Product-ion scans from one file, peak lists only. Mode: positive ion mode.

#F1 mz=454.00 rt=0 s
mz:
393.0859; 408.0651; 436.0338; 380.1040; 437.0261; 426.0631; 269.0419; 295.0223; 209.9623; 313.0348; 406.0607; 266.0046; 375.0896; 307.0588; 253.9841; 293.0298; 252.9804; 251.9962; 419.0402; 282.0257; 378.0783; 239.9625
relative abundance:
100; 91; 88; 51; 41; 35; 28; 25; 22; 21; 19; 19; 17; 17; 16; 16; 15; 15; 14; 13; 13; 13

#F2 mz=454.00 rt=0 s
mz:
393.0838; 408.0654; 436.0316; 380.0965; 437.0438; 426.0579; 269.0347; 295.0182; 313.0342; 209.9547; 406.0562; 266.0004; 375.0865; 293.0262; 307.0469; 252.9837; 253.9844; 419.0431; 251.9846; 378.0706; 410.0330; 236.9613
relative abundance:
100; 89; 85; 50; 39; 32; 26; 22; 21; 20; 19; 18; 16; 16; 16; 15; 15; 15; 14; 14; 13; 12

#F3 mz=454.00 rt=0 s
mz:
393.0794; 408.0634; 436.0305; 380.0908; 437.0238; 426.0551; 269.0313; 295.0160; 313.0342; 209.9513; 406.0557; 265.9985; 307.0530; 293.0197; 375.0829; 252.9828; 253.9833; 251.9909; 419.0402; 378.0633; 282.0275; 410.0321
relative abundance:
100; 89; 85; 50; 39; 32; 25; 22; 21; 20; 19; 18; 16; 16; 15; 15; 15; 14; 14; 13; 13; 13

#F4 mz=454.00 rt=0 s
mz:
393.0889; 408.0684; 436.0414; 380.1048; 437.0466; 426.0716; 269.0363; 295.0218; 209.9610; 313.0519; 266.0092; 406.0621; 375.0858; 307.0612; 419.0527; 293.0271; 253.9923; 251.9980; 252.9903; 282.0259; 378.0709; 225.9632
relative abundance:
100; 88; 86; 51; 39; 33; 26; 23; 21; 21; 18; 18; 17; 16; 16; 16; 15; 14; 14; 13; 13; 13

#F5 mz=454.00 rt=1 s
mz:
393.0863; 408.0673; 436.0415; 380.1030; 437.0440; 426.0701; 269.0347; 295.0219; 313.0519; 209.9571; 406.0593; 266.0080; 375.0836; 307.0602; 419.0533; 293.0276; 253.9920; 251.9984; 252.9887; 378.0686; 282.0232; 225.9597
relative abundance:
100; 89; 86; 51; 40; 34; 27; 23; 21; 21; 18; 18; 18; 16; 16; 16; 15; 14; 14; 14; 14; 13

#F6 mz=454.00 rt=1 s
mz:
393.0727; 408.0531; 436.0272; 380.0874; 437.0355; 426.0284; 269.0273; 295.0129; 209.9424; 313.0340; 406.0427; 266.0041; 375.0720; 307.0438; 293.0211; 253.9878; 419.0462; 252.9716; 282.0060; 251.9840; 225.9597; 378.0664
relative abundance:
100; 91; 86; 52; 40; 32; 27; 23; 21; 20; 18; 18; 17; 17; 15; 15; 15; 15; 14; 14; 14; 13

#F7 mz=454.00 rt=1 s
mz:
393.0728; 408.0532; 436.0272; 380.0875; 437.0364; 426.0284; 269.0273; 295.0130; 209.9424; 313.0341; 406.0427; 266.0042; 375.0721; 307.0438; 293.0212; 253.9878; 419.0463; 252.9716; 282.0060; 251.9841; 225.9598; 378.0665
relative abundance:
100; 91; 86; 52; 40; 32; 27; 23; 21; 20; 18; 18; 17; 17; 15; 15; 15; 15; 14; 14; 14; 13

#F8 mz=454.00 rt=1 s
mz:
393.0728; 408.0532; 436.0272; 380.0875; 437.0364; 426.0284; 269.0273; 295.0130; 209.9424; 313.0341; 406.0427; 266.0042; 375.0721; 307.0438; 293.0212; 253.9878; 419.0463; 252.9716; 282.0060; 251.9841; 225.9598; 378.0665
relative abundance:
100; 91; 86; 52; 40; 32; 27; 23; 21; 20; 18; 18; 17; 17; 15; 15; 15; 15; 14; 14; 14; 13

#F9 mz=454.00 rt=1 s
mz:
393.0728; 408.0531; 436.0272; 380.0875; 437.0364; 426.0284; 269.0273; 295.0130; 209.9424; 313.0341; 406.0427; 266.0042; 375.0721; 307.0438; 293.0212; 253.9878; 419.0463; 252.9716; 282.0060; 251.9841; 225.9598; 378.0665
relative abundance:
100; 91; 86; 52; 40; 32; 27; 23; 21; 20; 18; 18; 17; 17; 15; 15; 15; 15; 14; 14; 14; 13

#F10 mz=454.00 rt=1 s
mz:
393.0723; 408.0533; 436.0261; 380.0871; 437.0319; 426.0281; 269.0277; 295.0125; 313.0445; 209.9430; 406.0423; 266.0053; 307.0445; 375.0713; 253.9879; 293.0269; 419.0475; 252.9671; 282.0056; 378.0632; 225.9618; 251.9814
relative abundance:
100; 93; 87; 52; 40; 32; 29; 23; 22; 21; 19; 18; 17; 17; 16; 16; 15; 15; 14; 14; 14; 14

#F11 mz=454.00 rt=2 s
mz:
393.0627; 408.0383; 436.0191; 380.0745; 437.0276; 426.0204; 269.0168; 295.0063; 313.0280; 209.9359; 265.9984; 406.0428; 307.0360; 375.0616; 253.9814; 293.0192; 419.0349; 252.9599; 281.9940; 225.9559; 378.0558; 251.9750
relative abundance:
100; 95; 87; 52; 40; 32; 30; 23; 22; 21; 19; 19; 18; 18; 16; 15; 15; 15; 15; 14; 14; 14

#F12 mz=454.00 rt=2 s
mz:
393.0636; 408.0418; 436.0175; 380.0752; 437.0262; 426.0228; 269.0166; 295.0056; 209.9358; 313.0290; 266.0006; 406.0361; 375.0594; 307.0369; 253.9820; 419.0322; 293.0160; 252.9644; 251.9781; 281.9936; 378.0604; 225.9581
relative abundance:
100; 95; 86; 52; 39; 31; 30; 22; 21; 21; 19; 19; 18; 17; 16; 16; 15; 15; 14; 14; 14; 14

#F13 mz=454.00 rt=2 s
mz:
393.0636; 408.0418; 436.0175; 380.0752; 437.0266; 426.0228; 269.0166; 295.0056; 209.9358; 313.0290; 266.0006; 406.0361; 375.0594; 307.0369; 253.9820; 419.0322; 293.0160; 252.9644; 251.9781; 281.9937; 378.0604; 225.9582
relative abundance:
100; 95; 86; 52; 39; 31; 30; 22; 21; 21; 19; 19; 18; 17; 16; 16; 15; 15; 14; 14; 14; 14

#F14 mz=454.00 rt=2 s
mz:
393.0637; 408.0419; 436.0176; 380.0752; 437.0267; 426.0228; 269.0166; 295.0056; 209.9358; 313.0290; 266.0006; 406.0360; 375.0594; 307.0369; 253.9820; 419.0322; 293.0160; 252.9644; 251.9781; 281.9937; 378.0605; 225.9582
relative abundance:
100; 95; 86; 52; 39; 31; 30; 22; 21; 21; 19; 19; 18; 17; 16; 16; 15; 15; 14; 14; 14; 14

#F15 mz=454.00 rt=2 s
mz:
393.0648; 408.0407; 436.0158; 380.0783; 437.0070; 426.0456; 269.0172; 295.0109; 209.9389; 313.0289; 265.9995; 406.0461; 375.0564; 307.0425; 253.9843; 293.0159; 419.0313; 252.9652; 251.9806; 378.0633; 281.9969; 225.9598
relative abundance:
100; 94; 87; 52; 38; 32; 29; 23; 21; 21; 19; 18; 17; 17; 16; 15; 15; 15; 14; 14; 14; 14

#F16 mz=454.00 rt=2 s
mz:
393.0632; 408.0479; 436.0245; 380.0803; 437.0358; 426.0540; 269.0178; 295.0114; 313.0321; 209.9412; 375.0673; 406.0583; 265.9998; 307.0497; 253.9870; 293.0202; 252.9653; 251.9838; 419.0381; 378.0661; 282.0114; 225.9632
relative abundance:
100; 95; 89; 52; 39; 32; 31; 24; 23; 22; 20; 19; 19; 17; 16; 15; 15; 15; 15; 14; 14; 13

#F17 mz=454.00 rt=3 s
mz:
393.0666; 408.0445; 436.0191; 380.0788; 437.0316; 426.0481; 269.0204; 295.0094; 313.0275; 209.9366; 375.0670; 265.9964; 406.0512; 307.0524; 253.9854; 293.0130; 251.9869; 252.9647; 419.0394; 378.0656; 225.9549; 410.0335
relative abundance:
100; 96; 89; 52; 40; 33; 30; 24; 23; 22; 19; 19; 19; 17; 16; 16; 16; 15; 15; 14; 13; 13

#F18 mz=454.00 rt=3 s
mz:
393.0666; 408.0446; 436.0191; 380.0788; 437.0318; 426.0481; 269.0204; 295.0095; 313.0275; 209.9366; 375.0670; 265.9964; 406.0512; 307.0525; 253.9854; 293.0131; 251.9869; 252.9647; 419.0394; 378.0656; 225.9550; 410.0336
relative abundance:
100; 96; 89; 52; 40; 33; 30; 24; 23; 22; 19; 19; 19; 17; 16; 16; 16; 15; 15; 14; 13; 13

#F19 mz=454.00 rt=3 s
mz:
393.0674; 408.0452; 436.0204; 380.0775; 437.0298; 426.0472; 269.0197; 295.0082; 313.0261; 209.9357; 406.0438; 375.0666; 265.9963; 307.0531; 293.0126; 253.9848; 251.9877; 252.9673; 419.0411; 378.0631; 225.9525; 410.0303
relative abundance:
100; 96; 89; 52; 40; 32; 30; 24; 23; 22; 19; 19; 19; 17; 16; 16; 16; 15; 15; 14; 13; 13

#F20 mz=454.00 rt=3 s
mz:
393.0674; 408.0452; 436.0204; 380.0775; 437.0299; 426.0472; 269.0197; 295.0082; 313.0261; 209.9357; 406.0438; 375.0666; 265.9963; 307.0531; 293.0126; 253.9848; 251.9877; 252.9673; 419.0411; 378.0631; 225.9525; 410.0304
relative abundance:
100; 96; 89; 52; 40; 32; 30; 24; 23; 22; 19; 19; 19; 17; 16; 16; 16; 15; 15; 14; 13; 13

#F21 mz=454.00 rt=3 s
mz:
393.0665; 408.0471; 436.0233; 380.0766; 437.0246; 426.0287; 269.0203; 295.0104; 313.0247; 209.9361; 406.0558; 375.0685; 265.9979; 307.0501; 253.9810; 293.0132; 251.9904; 252.9680; 419.0387; 378.0635; 225.9562; 282.0049
relative abundance:
100; 96; 89; 53; 40; 32; 30; 24; 23; 22; 19; 19; 19; 17; 16; 16; 16; 15; 15; 14; 14; 13

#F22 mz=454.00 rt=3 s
mz:
393.0662; 408.0442; 436.0175; 380.0763; 437.0074; 426.0162; 269.0201; 295.0068; 313.0206; 209.9283; 406.0423; 265.9922; 375.0692; 307.0428; 253.9701; 293.0145; 225.9445; 252.9704; 419.0236; 251.9905; 378.0508; 238.9535
relative abundance:
100; 96; 89; 51; 38; 31; 29; 24; 23; 21; 20; 19; 18; 16; 16; 16; 15; 15; 15; 14; 14; 13

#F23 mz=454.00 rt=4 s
mz:
393.0662; 408.0442; 436.0175; 380.0763; 437.0074; 426.0162; 269.0201; 295.0068; 313.0206; 209.9283; 406.0423; 265.9922; 375.0692; 307.0428; 253.9701; 293.0145; 225.9445; 252.9704; 419.0236; 251.9905; 378.0508; 238.9535
relative abundance:
100; 96; 89; 51; 38; 31; 29; 24; 23; 21; 20; 19; 18; 16; 16; 16; 15; 15; 15; 14; 14; 13

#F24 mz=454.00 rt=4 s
mz:
393.0692; 408.0452; 436.0185; 380.0756; 437.0106; 426.0230; 269.0193; 295.0055; 313.0222; 209.9311; 406.0428; 265.9919; 375.0701; 307.0403; 253.9696; 293.0122; 419.0303; 225.9454; 252.9736; 251.9900; 378.0533; 410.0286
relative abundance:
100; 96; 90; 50; 38; 32; 30; 24; 23; 21; 21; 18; 18; 16; 16; 16; 15; 15; 15; 14; 14; 13

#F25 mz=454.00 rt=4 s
mz:
393.0656; 408.0420; 436.0178; 380.0771; 437.0071; 426.0176; 269.0120; 295.0056; 313.0170; 209.9250; 406.0381; 265.9950; 375.0636; 307.0382; 253.9766; 293.0088; 419.0274; 225.9419; 252.9744; 251.9803; 410.0295; 378.0483
relative abundance:
100; 96; 88; 51; 37; 31; 29; 23; 22; 21; 20; 18; 18; 17; 16; 15; 15; 15; 14; 14; 14; 13

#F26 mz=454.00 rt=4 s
mz:
393.0690; 408.0443; 436.0247; 380.0825; 437.0123; 426.0451; 269.0167; 295.0104; 313.0256; 209.9309; 406.0369; 265.9977; 375.0721; 307.0428; 253.9796; 293.0134; 419.0304; 252.9819; 225.9444; 251.9859; 410.0351; 378.0536
relative abundance:
100; 96; 89; 52; 37; 34; 29; 23; 22; 22; 21; 18; 18; 17; 16; 16; 15; 15; 14; 14; 14; 13

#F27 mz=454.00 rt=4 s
mz:
393.0690; 408.0443; 436.0247; 380.0825; 437.0123; 426.0451; 269.0167; 295.0104; 313.0256; 209.9309; 406.0369; 265.9977; 375.0721; 307.0428; 253.9796; 293.0134; 419.0304; 252.9820; 225.9444; 251.9859; 410.0351; 378.0536
relative abundance:
100; 96; 89; 52; 37; 34; 29; 23; 22; 22; 21; 18; 18; 17; 16; 16; 15; 15; 14; 14; 14; 13

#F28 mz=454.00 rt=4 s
mz:
393.0644; 408.0445; 436.0229; 380.0779; 437.0103; 426.0464; 269.0149; 295.0066; 313.0241; 209.9300; 406.0332; 265.9973; 375.0647; 307.0399; 253.9782; 293.0107; 419.0290; 252.9767; 225.9411; 251.9793; 410.0327; 378.0581
relative abundance:
100; 96; 89; 51; 37; 33; 29; 24; 21; 21; 21; 18; 18; 17; 16; 15; 15; 14; 14; 14; 13; 13

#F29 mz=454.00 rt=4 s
mz:
393.0644; 408.0445; 436.0229; 380.0779; 437.0103; 426.0464; 269.0149; 295.0066; 313.0241; 209.9300; 406.0332; 265.9973; 375.0647; 307.0399; 253.9784; 293.0107; 419.0290; 252.9767; 225.9411; 251.9793; 410.0327; 378.0581
relative abundance:
100; 96; 89; 51; 37; 33; 29; 24; 21; 21; 21; 18; 18; 17; 16; 15; 15; 14; 14; 14; 13; 13

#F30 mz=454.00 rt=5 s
mz:
393.0757; 408.0533; 436.0288; 380.0876; 437.0172; 426.0514; 269.0213; 295.0186; 313.0387; 209.9354; 406.0505; 266.0071; 375.0773; 307.0462; 253.9850; 293.0193; 419.0360; 252.9879; 225.9568; 410.0400; 251.9898; 378.0706
relative abundance:
100; 96; 87; 50; 37; 33; 28; 24; 22; 21; 20; 18; 18; 16; 16; 15; 15; 14; 14; 14; 13; 13

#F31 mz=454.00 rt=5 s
mz:
393.0790; 408.0549; 436.0297; 380.0858; 437.0169; 426.0546; 269.0237; 295.0249; 313.0350; 209.9367; 406.0580; 266.0068; 375.0796; 307.0471; 253.9866; 293.0227; 419.0320; 252.9856; 225.9609; 410.0390; 251.9901; 378.0726
relative abundance:
100; 95; 87; 49; 37; 33; 28; 23; 22; 21; 20; 19; 18; 16; 15; 15; 15; 14; 14; 14; 13; 13

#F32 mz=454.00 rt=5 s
mz:
393.0832; 408.0601; 436.0352; 380.0918; 437.0433; 426.0607; 269.0312; 295.0275; 313.0458; 209.9446; 406.0637; 266.0085; 375.0786; 307.0527; 253.9921; 293.0244; 419.0374; 252.9933; 225.9650; 410.0438; 251.9964; 282.0226
relative abundance:
100; 96; 86; 50; 38; 33; 28; 23; 22; 22; 21; 19; 18; 16; 16; 15; 15; 14; 14; 14; 13; 13

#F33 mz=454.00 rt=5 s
mz:
393.0836; 408.0580; 436.0317; 380.0923; 437.0392; 426.0525; 269.0288; 295.0249; 313.0436; 209.9407; 406.0631; 266.0119; 375.0757; 307.0538; 293.0217; 253.9903; 419.0351; 252.9901; 410.0386; 225.9644; 251.9915; 378.0787
relative abundance:
100; 96; 86; 51; 38; 33; 29; 24; 22; 22; 21; 19; 18; 16; 16; 16; 15; 15; 14; 14; 14; 13

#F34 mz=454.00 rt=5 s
mz:
393.0836; 408.0580; 436.0317; 380.0923; 437.0392; 426.0525; 269.0288; 295.0249; 313.0436; 209.9407; 406.0631; 266.0119; 375.0757; 307.0538; 293.0217; 253.9903; 419.0351; 252.9901; 410.0386; 225.9644; 251.9915; 378.0787
relative abundance:
100; 96; 86; 51; 38; 33; 29; 24; 22; 22; 21; 19; 18; 16; 16; 16; 15; 15; 14; 14; 14; 13

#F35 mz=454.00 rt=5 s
mz:
393.0812; 408.0578; 436.0282; 380.0913; 437.0354; 426.0555; 269.0237; 295.0254; 313.0426; 209.9401; 406.0708; 266.0133; 375.0762; 307.0533; 293.0195; 253.9920; 419.0342; 252.9871; 410.0373; 225.9636; 251.9903; 282.0197
relative abundance:
100; 97; 87; 52; 39; 33; 29; 24; 22; 21; 21; 19; 18; 16; 16; 16; 15; 14; 14; 14; 13; 13

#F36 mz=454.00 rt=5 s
mz:
393.0820; 408.0587; 436.0287; 380.0920; 437.0358; 426.0562; 269.0248; 295.0261; 313.0432; 209.9416; 406.0712; 266.0138; 375.0768; 307.0545; 293.0209; 253.9931; 419.0347; 252.9879; 410.0384; 225.9646; 251.9912; 378.0816
relative abundance:
100; 97; 87; 52; 39; 33; 29; 24; 22; 21; 21; 19; 18; 16; 16; 16; 15; 14; 14; 14; 14; 13

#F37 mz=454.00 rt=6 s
mz:
393.0803; 408.0578; 436.0270; 380.0886; 437.0334; 426.0517; 269.0226; 295.0239; 313.0396; 209.9385; 406.0609; 266.0096; 375.0740; 293.0197; 307.0519; 253.9881; 419.0273; 252.9870; 410.0285; 225.9601; 251.9878; 282.0170
relative abundance:
100; 95; 86; 52; 39; 33; 31; 23; 22; 21; 21; 19; 18; 16; 16; 16; 15; 14; 14; 13; 13; 13

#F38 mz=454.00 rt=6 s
mz:
393.0834; 408.0581; 436.0291; 380.0882; 437.0340; 426.0583; 269.0234; 295.0267; 313.0381; 209.9413; 406.0570; 266.0081; 375.0776; 293.0183; 253.9873; 307.0486; 419.0301; 252.9886; 410.0286; 225.9582; 282.0182; 251.9852
relative abundance:
100; 97; 87; 52; 40; 33; 30; 23; 22; 21; 21; 19; 18; 16; 16; 16; 15; 14; 14; 13; 13; 13

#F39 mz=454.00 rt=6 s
mz:
393.0826; 408.0550; 436.0275; 380.0898; 437.0315; 426.0584; 269.0252; 295.0245; 313.0379; 209.9423; 406.0558; 266.0067; 375.0744; 293.0173; 253.9871; 307.0477; 419.0291; 252.9863; 410.0290; 225.9560; 378.0815; 251.9858
relative abundance:
100; 98; 88; 51; 40; 33; 30; 23; 22; 21; 21; 20; 18; 16; 16; 16; 15; 14; 14; 13; 13; 13

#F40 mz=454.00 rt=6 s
mz:
393.0826; 408.0550; 436.0275; 380.0898; 437.0315; 426.0584; 269.0252; 295.0245; 313.0379; 209.9423; 406.0558; 266.0067; 375.0744; 293.0173; 253.9871; 307.0477; 419.0291; 252.9863; 410.0290; 225.9560; 378.0815; 251.9858
relative abundance:
100; 98; 88; 51; 40; 33; 30; 23; 22; 21; 21; 20; 18; 16; 16; 16; 15; 14; 14; 13; 13; 13

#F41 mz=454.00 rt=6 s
mz:
393.0838; 408.0536; 436.0271; 380.0902; 437.0325; 426.0508; 269.0250; 295.0237; 209.9442; 313.0400; 406.0474; 266.0081; 375.0747; 293.0156; 253.9886; 307.0472; 419.0284; 252.9836; 410.0296; 225.9619; 378.0812; 251.9865
relative abundance:
100; 96; 86; 51; 40; 33; 30; 24; 21; 21; 21; 20; 18; 16; 16; 15; 15; 14; 14; 13; 13; 13

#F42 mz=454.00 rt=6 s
mz:
393.0839; 408.0536; 436.0271; 380.0903; 437.0327; 426.0508; 269.0250; 295.0238; 313.0402; 209.9443; 406.0475; 266.0081; 375.0747; 293.0156; 253.9886; 307.0472; 419.0284; 252.9836; 410.0298; 225.9619; 378.0813; 251.9866
relative abundance:
100; 96; 86; 51; 40; 33; 30; 24; 21; 21; 21; 20; 18; 16; 16; 15; 15; 14; 14; 13; 13; 13

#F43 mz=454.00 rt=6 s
mz:
393.0838; 408.0511; 436.0256; 380.0875; 437.0293; 426.0483; 269.0242; 295.0237; 313.0388; 209.9419; 406.0451; 266.0090; 375.0759; 253.9884; 293.0178; 307.0474; 419.0300; 252.9842; 410.0282; 378.0783; 251.9874; 225.9611
relative abundance:
100; 96; 86; 51; 39; 32; 30; 24; 21; 21; 20; 19; 18; 16; 16; 15; 15; 14; 13; 13; 13; 13

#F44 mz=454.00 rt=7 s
mz:
393.0833; 408.0493; 436.0250; 380.0838; 437.0255; 426.0439; 269.0218; 295.0200; 313.0384; 209.9417; 406.0382; 266.0080; 375.0757; 293.0165; 253.9835; 307.0463; 419.0298; 252.9853; 410.0302; 378.0766; 251.9890; 282.0151
relative abundance:
100; 98; 86; 52; 39; 33; 30; 25; 22; 21; 21; 19; 18; 16; 16; 15; 15; 15; 14; 14; 13; 13

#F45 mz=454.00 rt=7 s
mz:
393.0811; 408.0488; 436.0268; 380.0843; 437.0231; 426.0444; 269.0214; 295.0237; 313.0303; 209.9457; 406.0406; 266.0089; 375.0751; 253.9827; 293.0182; 307.0498; 419.0294; 252.9865; 378.0788; 410.0252; 225.9599; 251.9859
relative abundance:
100; 98; 86; 52; 40; 33; 30; 24; 21; 21; 20; 19; 18; 16; 16; 16; 15; 14; 14; 13; 13; 13

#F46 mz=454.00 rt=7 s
mz:
393.0801; 408.0482; 436.0257; 380.0835; 437.0221; 426.0442; 269.0201; 295.0236; 209.9434; 313.0276; 406.0406; 266.0078; 375.0739; 253.9826; 293.0164; 307.0483; 419.0284; 252.9861; 378.0750; 410.0242; 225.9575; 251.9851
relative abundance:
100; 98; 86; 52; 40; 33; 30; 24; 22; 21; 20; 19; 18; 16; 16; 16; 15; 14; 14; 14; 13; 13

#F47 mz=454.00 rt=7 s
mz:
393.0795; 408.0491; 436.0260; 380.0863; 437.0258; 426.0471; 269.0226; 295.0245; 209.9464; 313.0285; 406.0354; 266.0112; 375.0739; 307.0521; 253.9875; 293.0201; 419.0307; 252.9895; 410.0284; 378.0798; 225.9609; 251.9871
relative abundance:
100; 98; 86; 52; 39; 33; 30; 24; 22; 21; 20; 20; 19; 17; 16; 16; 16; 14; 14; 13; 13; 13

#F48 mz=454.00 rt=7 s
mz:
393.0795; 408.0491; 436.0260; 380.0863; 437.0258; 426.0471; 269.0226; 295.0245; 209.9464; 313.0285; 406.0354; 266.0112; 375.0739; 307.0521; 253.9875; 293.0201; 419.0307; 252.9895; 410.0284; 378.0798; 225.9609; 251.9871
relative abundance:
100; 98; 86; 52; 39; 33; 30; 24; 22; 21; 20; 20; 19; 17; 16; 16; 16; 14; 14; 13; 13; 13

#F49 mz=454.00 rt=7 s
mz:
393.0776; 408.0480; 436.0233; 380.0852; 437.0218; 426.0441; 269.0193; 295.0209; 209.9412; 313.0354; 406.0339; 266.0062; 375.0724; 307.0486; 253.9864; 293.0187; 419.0267; 252.9872; 410.0275; 378.0768; 225.9623; 251.9887
relative abundance:
100; 98; 87; 52; 40; 33; 31; 24; 22; 22; 20; 20; 19; 17; 16; 16; 15; 14; 14; 14; 13; 13

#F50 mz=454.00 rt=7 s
mz:
393.0742; 408.0484; 436.0238; 380.0804; 437.0209; 426.0388; 269.0179; 295.0202; 209.9382; 313.0294; 406.0378; 266.0045; 375.0678; 307.0481; 293.0178; 253.9808; 419.0274; 410.0275; 252.9841; 378.0704; 225.9602; 251.9864
relative abundance:
100; 99; 87; 53; 41; 34; 30; 25; 23; 22; 20; 20; 18; 17; 16; 16; 15; 14; 14; 14; 14; 13

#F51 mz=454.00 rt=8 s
mz:
393.0746; 408.0483; 436.0246; 380.0795; 437.0225; 426.0396; 269.0184; 295.0179; 209.9381; 313.0299; 406.0394; 266.0057; 375.0694; 307.0479; 293.0197; 253.9809; 419.0267; 252.9829; 225.9611; 410.0265; 378.0690; 251.9850
relative abundance:
100; 99; 87; 53; 41; 34; 30; 24; 23; 21; 21; 20; 18; 16; 16; 16; 15; 14; 14; 14; 14; 13

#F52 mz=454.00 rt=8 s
mz:
393.0704; 408.0456; 436.0215; 380.0779; 437.0178; 426.0388; 269.0137; 295.0140; 209.9335; 313.0338; 266.0019; 406.0367; 375.0675; 307.0448; 293.0096; 253.9831; 419.0256; 252.9792; 410.0241; 225.9538; 282.0034; 378.0655
relative abundance:
100; 99; 88; 53; 41; 34; 30; 25; 23; 22; 20; 20; 19; 16; 16; 16; 16; 15; 14; 14; 14; 14

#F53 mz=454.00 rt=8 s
mz:
393.0704; 408.0456; 436.0215; 380.0779; 437.0179; 426.0388; 269.0137; 295.0140; 209.9335; 313.0338; 266.0019; 406.0367; 375.0675; 307.0449; 293.0096; 253.9831; 419.0256; 252.9792; 410.0242; 225.9538; 282.0034; 378.0655
relative abundance:
100; 99; 88; 53; 41; 34; 30; 25; 23; 22; 20; 20; 19; 16; 16; 16; 16; 15; 14; 14; 14; 14

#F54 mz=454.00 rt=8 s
mz:
393.0700; 408.0450; 436.0197; 380.0770; 437.0181; 426.0379; 269.0128; 295.0126; 209.9333; 313.0267; 266.0016; 406.0356; 375.0678; 307.0449; 253.9811; 293.0078; 419.0233; 252.9771; 410.0251; 225.9532; 282.0010; 378.0623
relative abundance:
100; 99; 87; 53; 41; 34; 30; 24; 23; 22; 20; 20; 18; 16; 16; 16; 16; 15; 14; 14; 14; 14

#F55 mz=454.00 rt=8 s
mz:
393.0682; 408.0459; 436.0217; 380.0770; 437.0172; 426.0323; 269.0134; 295.0090; 209.9342; 313.0215; 266.0007; 406.0367; 375.0706; 253.9798; 293.0136; 307.0474; 419.0237; 251.9702; 252.9770; 225.9528; 282.0000; 378.0627
relative abundance:
100; 98; 88; 54; 41; 35; 30; 24; 23; 23; 20; 20; 19; 16; 16; 16; 15; 15; 14; 14; 14; 14

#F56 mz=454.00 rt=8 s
mz:
393.0754; 408.0511; 436.0239; 380.0810; 437.0216; 426.0417; 269.0222; 295.0142; 209.9349; 313.0264; 266.0070; 406.0413; 375.0724; 293.0173; 307.0536; 253.9817; 419.0299; 252.9817; 251.9748; 225.9564; 282.0051; 378.0649
relative abundance:
100; 98; 88; 53; 41; 35; 30; 24; 23; 23; 20; 20; 19; 16; 16; 16; 15; 14; 14; 14; 14; 14

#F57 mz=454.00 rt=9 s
mz:
393.0779; 408.0525; 436.0281; 380.0834; 437.0280; 426.0433; 269.0222; 295.0179; 313.0314; 209.9391; 266.0085; 406.0449; 375.0758; 307.0526; 293.0232; 253.9822; 419.0331; 252.9836; 251.9783; 378.0661; 225.9571; 282.0081
relative abundance:
100; 98; 89; 54; 41; 35; 30; 24; 24; 23; 20; 19; 19; 17; 17; 16; 15; 14; 14; 14; 14; 13

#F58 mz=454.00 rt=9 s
mz:
393.0763; 408.0522; 436.0266; 380.0837; 437.0331; 426.0433; 269.0180; 295.0159; 313.0294; 209.9383; 266.0066; 406.0428; 375.0752; 307.0521; 293.0215; 253.9818; 419.0325; 252.9827; 251.9792; 225.9570; 378.0655; 282.0110
relative abundance:
100; 99; 88; 54; 42; 35; 30; 24; 23; 23; 20; 20; 19; 17; 17; 16; 15; 14; 14; 14; 14; 14

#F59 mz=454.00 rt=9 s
mz:
393.0775; 408.0533; 436.0260; 380.0837; 437.0331; 426.0447; 269.0186; 295.0168; 313.0312; 209.9389; 266.0072; 406.0437; 375.0741; 307.0511; 293.0215; 253.9817; 419.0338; 252.9840; 251.9797; 378.0638; 225.9565; 282.0104
relative abundance:
100; 99; 88; 54; 41; 35; 30; 24; 24; 23; 20; 20; 19; 17; 17; 16; 15; 14; 14; 14; 14; 14

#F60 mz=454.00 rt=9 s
mz:
393.0790; 408.0553; 436.0266; 380.0854; 437.0349; 426.0466; 269.0197; 295.0181; 313.0316; 209.9411; 266.0083; 406.0461; 375.0743; 307.0513; 293.0220; 253.9820; 419.0341; 252.9825; 251.9820; 225.9570; 378.0694; 282.0101
relative abundance:
100; 98; 88; 53; 41; 35; 30; 24; 24; 23; 20; 20; 19; 17; 17; 16; 15; 14; 14; 14; 14; 13

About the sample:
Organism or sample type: Xenorhabdus nematophila
Mass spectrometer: LTQ Velos
Sample: method: LTQ Velos LC-MS/MS
Study: desferrioxamine Xenorhabdus
Keywords: Xenorhabdus, Siderorophore, Desferrioxamine
MassIVE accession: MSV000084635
